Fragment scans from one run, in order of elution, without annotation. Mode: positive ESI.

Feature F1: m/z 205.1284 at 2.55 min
# Product m/z	norm. int.
85.013	0.072
98.971	0.068
102.968	0.047
112.954	0.059
117.074	0.051
121.036	0.049
129.078	0.102
131.963	0.038
145.103	0.053
163.106	0.042
175.116	0.057
176.987	0.045
178.118	0.042
179.122	0.042
183.030	0.070
186.134	0.064
189.099	0.053
193.074	0.059
199.005	0.038
205.126	1.000

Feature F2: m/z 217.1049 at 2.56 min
# Product m/z	norm. int.
84.938	0.052
131.001	0.080
143.050	0.064
143.083	0.073
150.971	0.067
155.975	0.076
159.001	0.067
161.116	0.113
169.948	0.058
175.971	0.070
176.029	0.046
176.954	0.067
192.961	0.052
192.993	0.070
198.045	0.076
210.957	0.046
212.997	0.064
217.103	1.000

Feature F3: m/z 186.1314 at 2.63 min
# Product m/z	norm. int.
84.961	0.076
98.974	0.140
116.988	0.236
117.981	0.070
127.104	0.100
131.084	0.080
131.973	0.073
134.996	0.093
137.051	0.100
140.070	0.086
143.960	0.073
144.020	0.096
145.107	0.309
157.082	0.083
158.018	0.136
159.008	0.073
161.000	0.076
161.097	0.086
161.973	0.083
163.003	0.153
163.116	1.000
164.039	0.113
164.114	0.070
168.980	0.066
181.009	0.110
181.124	0.110
184.072	0.096
186.132	0.339

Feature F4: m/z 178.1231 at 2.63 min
# Product m/z	norm. int.
116.987	0.099
128.060	0.062
129.070	0.136
130.996	0.085
131.982	0.085
134.985	0.054
147.081	0.099
153.933	0.040
161.096	0.079
173.097	0.093
178.124	1.000

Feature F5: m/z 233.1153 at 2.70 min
# Product m/z	norm. int.
92.060	0.066
117.070	0.107
132.974	0.057
186.936	0.038
192.948	0.064
199.074	0.059
200.069	0.076
205.092	0.045
208.028	0.047
211.063	0.031
215.099	0.047
215.145	0.052
218.091	0.095
229.974	0.057
233.117	1.000

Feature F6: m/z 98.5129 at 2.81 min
# Product m/z	norm. int.
79.001	0.483
87.004	1.000
88.022	0.638
96.009	0.190

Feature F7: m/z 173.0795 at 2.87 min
# Product m/z	norm. int.
83.026	0.136
90.904	0.183
123.114	0.098
131.926	0.187
131.994	0.085
141.128	0.213
149.942	0.226
150.978	0.162
153.956	0.081
155.974	0.119
173.082	1.000

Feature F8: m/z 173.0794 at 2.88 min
# Product m/z	norm. int.
95.088	0.148
97.966	0.076
118.954	0.076
120.993	0.071
123.118	0.300
131.934	0.167
132.956	0.143
133.935	0.167
143.031	0.090
143.971	0.176
149.011	0.138
149.963	0.095
150.021	0.100
150.967	0.090
151.943	0.157
155.973	0.209
161.084	0.152
167.013	0.105
167.947	0.152
173.081	1.000

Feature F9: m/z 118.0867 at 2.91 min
# Product m/z	norm. int.
116.970	0.137
116.986	0.082
117.070	0.294
117.103	0.102
117.962	0.294
118.006	0.080
118.086	1.000

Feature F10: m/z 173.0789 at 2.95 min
# Product m/z	norm. int.
97.102	0.153
130.063	0.092
131.935	0.135
133.928	0.092
141.044	0.131
149.940	0.105
149.969	0.052
151.927	0.052
155.975	0.148
167.942	0.070
173.078	1.000

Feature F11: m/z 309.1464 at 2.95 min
# Product m/z	norm. int.
82.942	0.084
109.063	0.087
123.041	0.080
131.004	0.131
135.053	0.062
156.075	0.124
159.973	0.091
169.013	0.058
179.054	0.076
185.003	0.076
189.058	0.044
204.897	0.051
208.993	0.080
226.878	0.116
229.128	0.084
231.113	0.058
268.047	0.116
269.178	0.058
269.276	0.073
274.093	0.175
287.010	0.156
289.167	0.084
292.104	0.080
300.955	0.120
303.109	0.080
307.105	0.091
309.150	1.000

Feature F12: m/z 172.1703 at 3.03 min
# Product m/z	norm. int.
97.994	0.053
109.142	0.054
113.094	0.058
131.930	0.059
132.959	0.046
137.964	0.036
143.133	0.039
148.018	0.042
149.016	0.039
154.966	0.020
160.061	0.046
169.023	0.058
172.171	1.000

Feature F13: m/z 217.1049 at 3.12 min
# Product m/z	norm. int.
98.973	0.094
131.914	0.052
133.932	0.139
151.938	0.070
156.093	0.082
169.988	0.064
173.986	0.127
174.958	0.097
176.988	0.048
184.870	0.036
191.987	0.070
197.109	0.073
213.075	0.106
217.105	1.000

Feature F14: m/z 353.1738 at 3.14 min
# Product m/z	norm. int.
132.984	0.068
141.892	0.131
143.116	0.102
168.953	0.127
216.098	0.119
260.978	0.085
263.001	0.068
285.149	0.089
303.159	0.119
324.017	0.144
327.112	0.165
329.045	0.119
333.145	0.119
338.893	0.072
347.092	0.114
351.028	0.114
351.120	0.119
351.157	0.081
353.170	1.000

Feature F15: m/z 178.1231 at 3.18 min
# Product m/z	norm. int.
91.056	0.083
117.071	0.129
117.932	0.063
119.053	0.109
128.062	0.109
132.005	0.076
135.926	0.083
136.932	0.066
145.019	0.083
148.952	0.063
153.941	0.063
178.126	1.000

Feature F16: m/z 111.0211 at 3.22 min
# Product m/z	norm. int.
87.005	1.000
88.031	0.126
90.947	0.054
96.011	0.249
97.011	0.401
98.005	0.075
99.015	0.229
99.949	0.141
100.014	0.141
101.011	0.064
102.958	0.054
105.015	0.175
109.018	0.193
111.021	0.080

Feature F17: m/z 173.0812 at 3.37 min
# Product m/z	norm. int.
101.062	0.105
131.934	0.187
147.000	0.074
149.942	0.191
154.974	0.125
155.975	0.253
173.080	1.000

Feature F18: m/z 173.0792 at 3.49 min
# Product m/z	norm. int.
110.977	0.221
113.938	0.103
125.967	0.078
131.930	0.113
132.005	0.093
146.973	0.088
149.945	0.235
150.015	0.137
154.964	0.157
155.980	0.147
163.992	0.083
167.945	0.113
170.976	0.132
173.080	1.000

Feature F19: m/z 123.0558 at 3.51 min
# Product m/z	norm. int.
113.963	0.107
123.057	1.000

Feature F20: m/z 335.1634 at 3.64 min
# Product m/z	norm. int.
101.032	0.110
131.002	0.110
131.090	0.102
149.128	0.102
159.083	0.067
161.026	0.091
175.076	0.079
176.994	0.075
183.140	0.059
196.040	0.043
202.999	0.071
207.077	0.114
220.919	0.071
239.905	0.087
262.973	0.102
264.778	0.102
282.948	0.094
287.164	0.146
295.020	0.110
302.913	0.106
317.120	0.071
317.253	0.098
317.890	0.114
335.164	1.000

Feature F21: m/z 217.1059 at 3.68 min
# Product m/z	norm. int.
87.972	0.077
116.988	0.074
119.004	0.049
123.081	0.068
176.956	0.064
191.169	0.058
217.104	1.000

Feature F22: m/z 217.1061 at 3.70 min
# Product m/z	norm. int.
97.068	0.106
98.976	0.106
129.070	0.055
133.933	0.150
135.923	0.098
174.911	0.075
192.976	0.094
214.896	0.102
217.103	1.000

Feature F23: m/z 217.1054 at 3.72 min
# Product m/z	norm. int.
133.977	0.106
143.972	0.063
154.941	0.073
155.975	0.066
177.010	0.076
192.957	0.060
193.966	0.048
200.068	0.060
217.105	1.000

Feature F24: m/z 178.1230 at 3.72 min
# Product m/z	norm. int.
91.054	0.077
126.957	0.045
131.086	0.061
134.954	0.126
136.100	0.100
138.936	0.090
149.012	0.155
175.052	0.110
178.124	1.000

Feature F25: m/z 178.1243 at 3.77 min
# Product m/z	norm. int.
114.950	0.099
119.051	0.237
128.982	0.087
135.924	0.075
137.111	0.150
137.929	0.182
155.931	0.099
161.102	0.083
178.122	1.000

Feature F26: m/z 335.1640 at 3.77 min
# Product m/z	norm. int.
145.058	0.087
147.027	0.076
175.096	0.156
196.996	0.072
218.871	0.087
240.085	0.091
247.990	0.076
251.982	0.072
279.229	0.076
292.909	0.084
304.986	0.061
310.870	0.076
312.876	0.080
318.907	0.110
324.371	0.087
333.151	0.068
335.164	1.000

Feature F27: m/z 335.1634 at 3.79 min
# Product m/z	norm. int.
129.069	0.074
137.138	0.128
157.099	0.064
162.904	0.074
185.183	0.106
204.082	0.106
204.877	0.099
208.913	0.089
231.979	0.046
236.878	0.050
245.030	0.089
256.933	0.082
272.042	0.089
280.119	0.106
286.861	0.053
289.945	0.074
333.201	0.067
335.162	1.000

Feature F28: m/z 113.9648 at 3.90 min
# Product m/z	norm. int.
100.941	0.040
101.013	0.104
108.959	0.086
110.014	0.086
113.965	1.000

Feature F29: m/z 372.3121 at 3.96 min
# Product m/z	norm. int.
85.029	0.152
137.128	0.055
169.977	0.043
217.949	0.097
223.061	0.058
226.904	0.052
235.890	0.067
260.946	0.058
266.834	0.085
299.141	0.073
306.957	0.079
313.232	0.115
313.929	0.052
317.197	0.097
329.057	0.043
337.217	0.082
345.078	0.046
347.930	0.112
349.309	0.052
361.121	0.033
372.314	1.000

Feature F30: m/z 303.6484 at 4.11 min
# Product m/z	norm. int.
95.084	0.372
104.105	0.231
125.001	0.769
133.926	0.244
138.975	0.372
154.942	0.603
159.010	0.410
163.018	0.397
166.983	0.205
183.085	0.410
184.033	0.218
184.074	1.000
185.030	0.410
187.061	0.359
188.113	0.205
212.048	0.256
214.879	0.321
221.097	0.397
225.106	0.359
240.102	0.577
241.083	0.282
247.069	0.231
247.092	0.333
249.078	0.346
261.009	0.410
272.011	0.218
279.918	0.397
281.031	0.346

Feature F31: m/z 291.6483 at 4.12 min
# Product m/z	norm. int.
91.056	0.456
95.088	0.456
104.096	0.316
112.993	0.438
125.006	0.421
140.068	0.597
151.048	0.526
157.098	0.438
167.046	0.649
180.956	0.509
184.071	0.702
191.060	0.438
192.909	0.351
205.012	0.386
210.088	0.351
210.971	0.597
217.094	0.474
223.062	0.316
223.119	0.404
224.111	0.474
233.121	0.386
240.100	0.386
245.954	0.438
248.906	0.404
253.104	0.544
266.945	1.000
268.969	0.491
272.882	0.491

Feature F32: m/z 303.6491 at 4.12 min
# Product m/z	norm. int.
88.043	0.282
91.058	0.231
104.107	0.786
106.051	0.231
108.093	0.231
116.989	0.248
125.000	0.222
132.999	0.325
136.932	0.564
158.184	0.325
162.951	0.461
184.074	1.000
190.949	0.222
209.026	0.256
210.060	0.248
213.029	0.282
216.982	0.222
219.973	0.205
220.981	0.214
222.015	0.214
224.106	0.256
240.105	0.359
241.950	0.239
246.991	0.222
247.922	0.282
257.007	0.385
283.025	0.231
290.119	0.214

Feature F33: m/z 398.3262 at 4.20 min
# Product m/z	norm. int.
85.031	0.082
85.102	0.097
86.032	0.079
128.077	0.079
151.073	0.086
164.887	0.094
180.995	0.112
194.907	0.094
216.814	0.086
221.136	0.079
252.047	0.075
266.848	0.161
278.151	0.086
297.297	0.101
307.892	0.101
315.936	0.090
317.953	0.127
319.896	0.090
320.197	0.101
333.814	0.124
334.361	0.094
339.677	0.079
347.258	0.075
355.188	0.120
364.439	0.097
367.202	0.075
379.330	0.094
398.330	1.000

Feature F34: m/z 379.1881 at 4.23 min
# Product m/z	norm. int.
75.044	0.108
136.062	0.143
139.887	0.125
177.030	0.117
197.014	0.100
211.077	0.139
214.039	0.091
229.915	0.208
245.932	0.108
263.134	0.082
267.951	0.069
278.877	0.113
298.800	0.091
316.808	0.065
321.174	0.056
331.223	0.065
331.881	0.052
345.898	0.100
353.876	0.052
356.847	0.108
360.287	0.087
363.313	0.113
377.147	0.061
379.183	1.000

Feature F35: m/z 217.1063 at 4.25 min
# Product m/z	norm. int.
117.072	0.097
118.064	0.073
132.958	0.086
136.880	0.070
145.106	0.108
151.942	0.062
158.997	0.073
174.901	0.121
176.942	0.051
176.955	0.078
178.990	0.043
187.887	0.108
194.116	0.070
217.105	1.000

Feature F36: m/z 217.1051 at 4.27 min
# Product m/z	norm. int.
133.929	0.059
135.001	0.118
135.928	0.084
151.939	0.068
161.020	0.059
174.954	0.071
193.969	0.040
210.920	0.090
217.105	1.000

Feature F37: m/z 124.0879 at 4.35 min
# Product m/z	norm. int.
78.033	0.221
124.087	1.000

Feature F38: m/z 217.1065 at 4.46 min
# Product m/z	norm. int.
133.912	0.069
133.934	0.056
134.929	0.100
135.926	0.066
171.079	0.069
174.960	0.056
176.026	0.066
176.942	0.094
177.958	0.106
184.989	0.041
194.964	0.069
217.104	1.000

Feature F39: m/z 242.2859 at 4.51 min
# Product m/z	norm. int.
98.975	0.087
159.938	0.075
159.958	0.108
170.977	0.072
179.981	0.090
200.967	0.069
218.982	0.060
231.083	0.069
242.287	1.000

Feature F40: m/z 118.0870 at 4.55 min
# Product m/z	norm. int.
94.948	0.091
115.054	0.043
118.088	1.000

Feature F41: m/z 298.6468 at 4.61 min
# Product m/z	norm. int.
107.056	0.820
112.992	0.360
131.904	0.420
154.940	0.400
167.046	0.880
173.135	0.340
173.958	0.240
174.947	0.320
183.078	0.340
185.010	0.620
191.879	0.500
205.889	0.580
207.087	0.440
209.055	0.620
210.876	0.400
220.092	0.560
229.888	0.540
240.101	0.880
253.937	0.360
255.907	0.320
257.247	1.000
274.910	0.360
280.817	0.480
281.163	0.580
283.181	0.520
290.008	0.240
296.056	0.380

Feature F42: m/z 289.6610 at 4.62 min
# Product m/z	norm. int.
86.101	0.195
104.095	0.130
108.074	0.125
121.100	0.330
140.891	0.155
140.998	0.135
143.080	0.130
181.036	0.180
184.078	0.255
185.012	0.125
196.925	0.235
214.941	0.360
223.995	0.330
231.079	0.170
240.100	1.000
241.102	0.400
244.848	0.135
249.094	0.150
252.965	0.135
255.914	0.130
256.005	0.470
265.268	0.140
266.951	0.310
269.023	0.170
273.011	0.170
274.016	0.205
279.124	0.145
286.012	0.130

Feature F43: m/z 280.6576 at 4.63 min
# Product m/z	norm. int.
86.103	0.977
112.993	1.000
149.018	0.465
156.893	0.535
175.993	0.512
181.988	0.814
184.077	0.791
184.151	0.512
190.964	0.558
192.910	0.535
192.957	0.697
197.911	0.697
202.961	0.465
215.926	0.465
219.019	0.767
225.889	0.767
228.939	0.697
229.081	0.535
240.081	0.558
240.269	0.953
242.277	0.465
244.020	0.558
249.984	0.488
253.929	0.535
256.940	0.605
272.152	0.605
277.916	0.558
279.117	0.581

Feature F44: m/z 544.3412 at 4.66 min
# Product m/z	norm. int.
104.110	0.132
146.955	0.062
161.006	0.074
173.091	0.077
176.993	0.060
205.109	0.072
242.928	0.086
292.878	0.079
315.004	0.062
330.831	0.067
353.902	0.081
354.154	0.060
362.761	0.072
382.788	0.096
430.747	0.081
441.674	0.081
485.218	0.091
485.265	0.371
486.250	0.089
488.793	0.060
492.986	0.065
499.289	0.077
499.497	0.060
510.902	0.067
517.007	0.077
541.694	0.060
542.334	0.110
544.342	1.000

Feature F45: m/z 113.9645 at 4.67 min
# Product m/z	norm. int.
90.948	0.152
99.009	0.121
108.011	0.223
108.962	0.102
109.012	0.113
110.013	0.043
113.964	1.000

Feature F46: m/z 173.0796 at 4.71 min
# Product m/z	norm. int.
87.045	0.133
90.947	0.109
113.959	0.133
131.932	0.105
149.946	0.176
150.022	0.243
154.969	0.086
155.970	0.105
156.989	0.052
157.123	0.162
173.078	1.000

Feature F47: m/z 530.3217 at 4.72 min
# Product m/z	norm. int.
143.047	0.087
143.076	0.054
145.102	0.133
178.116	0.049
236.950	0.049
297.972	0.049
319.832	0.059
344.749	0.069
355.221	0.054
365.082	0.059
383.144	0.061
383.759	0.051
389.311	0.174
391.321	0.051
402.919	0.056
420.990	0.051
422.373	0.054
433.921	0.084
440.808	0.049
449.946	0.079
467.979	0.049
472.068	0.084
476.977	0.072
477.225	0.074
488.260	0.049
512.318	0.087
515.373	0.084
530.328	1.000

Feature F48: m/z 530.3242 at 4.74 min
# Product m/z	norm. int.
116.081	0.067
131.091	0.094
217.066	0.073
233.153	0.094
290.913	0.056
315.274	0.097
353.806	0.073
359.330	0.081
367.029	0.118
368.727	0.059
389.117	0.065
389.306	0.218
396.735	0.067
420.861	0.059
422.810	0.059
432.357	0.094
436.874	0.089
450.512	0.075
455.981	0.065
456.466	0.073
466.208	0.062
471.908	0.078
476.380	0.070
500.738	0.065
512.310	0.180
515.368	0.089
527.288	0.059
530.330	1.000

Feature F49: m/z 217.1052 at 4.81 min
# Product m/z	norm. int.
116.985	0.093
125.037	0.097
133.933	0.055
150.970	0.090
155.935	0.090
172.083	0.069
174.958	0.048
175.029	0.103
176.957	0.093
177.004	0.079
180.929	0.117
192.978	0.090
209.985	0.083
217.107	1.000

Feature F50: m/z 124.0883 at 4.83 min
# Product m/z	norm. int.
80.050	0.283
83.060	0.222
124.086	1.000

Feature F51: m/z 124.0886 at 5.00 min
# Product m/z	norm. int.
80.049	0.206
96.049	0.191
99.921	0.353
100.947	0.096
124.087	1.000

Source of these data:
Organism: Mus musculus
MS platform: maXis
Title: CalTech murine model autism study
